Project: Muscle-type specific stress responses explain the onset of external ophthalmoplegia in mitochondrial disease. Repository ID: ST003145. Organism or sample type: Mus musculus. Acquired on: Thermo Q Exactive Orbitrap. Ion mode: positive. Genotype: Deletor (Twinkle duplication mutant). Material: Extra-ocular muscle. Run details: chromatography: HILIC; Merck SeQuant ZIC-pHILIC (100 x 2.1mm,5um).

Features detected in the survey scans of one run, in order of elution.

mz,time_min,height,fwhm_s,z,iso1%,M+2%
196.097,2.73,1.0e6,23,-,-,-
252.144,2.73,6.5e5,15,-,-,-
179.107,2.73,6.2e5,30,-,-,-
109.101,2.73,6.2e5,30,-,-,-
149.117,2.73,6.0e5,16,-,-,-
288.290,2.73,4.9e5,28,-,-,-
276.253,2.73,3.5e5,13,-,-,-
212.128,2.73,3.3e5,22,-,-,-
155.107,2.75,1.7e6,19,-,-,-
173.117,2.75,1.5e6,10,-,-,-
117.091,2.75,1.0e6,15,-,-,-
122.096,2.75,5.4e5,13,-,-,-
222.134,2.75,5.3e5,26,-,-,-
175.146,2.75,4.5e5,13,-,-,-
324.165,2.75,4.3e5,12,-,-,-
264.144,2.75,3.5e5,9,-,-,-
286.165,2.75,3.3e5,14,-,-,-
214.107,2.75,3.1e5,10,-,-,-
196.118,2.77,1.4e6,9,-,-,-
59.049,2.77,9.9e5,22,-,-,-
327.201,2.77,8.6e5,12,-,-,-
225.112,2.77,8.3e5,29,-,-,-
260.149,2.77,6.7e5,34,-,-,-
228.159,2.77,5.3e5,26,-,-,-
103.075,2.77,4.1e5,16,-,-,-
176.107,2.77,3.8e5,10,-,-,-
533.325,2.77,3.5e5,9,-,-,-
292.212,2.79,1.4e6,14,-,-,-
182.139,2.79,1.4e6,9,-,-,-
303.192,2.79,1.0e6,14,-,-,-
253.164,2.79,9.6e5,23,-,-,-
329.243,2.79,7.8e5,9,-,-,-
140.107,2.79,7.6e5,17,-,-,-
231.170,2.79,6.5e5,12,-,-,-
85.065,2.79,5.7e5,31,-,-,-
214.144,2.79,5.6e5,27,-,-,-
302.212,2.79,4.8e5,8,-,-,-
333.154,2.79,4.3e5,14,-,-,-
213.123,2.79,3.9e5,8,-,-,-
175.133,2.79,3.9e5,14,-,-,-
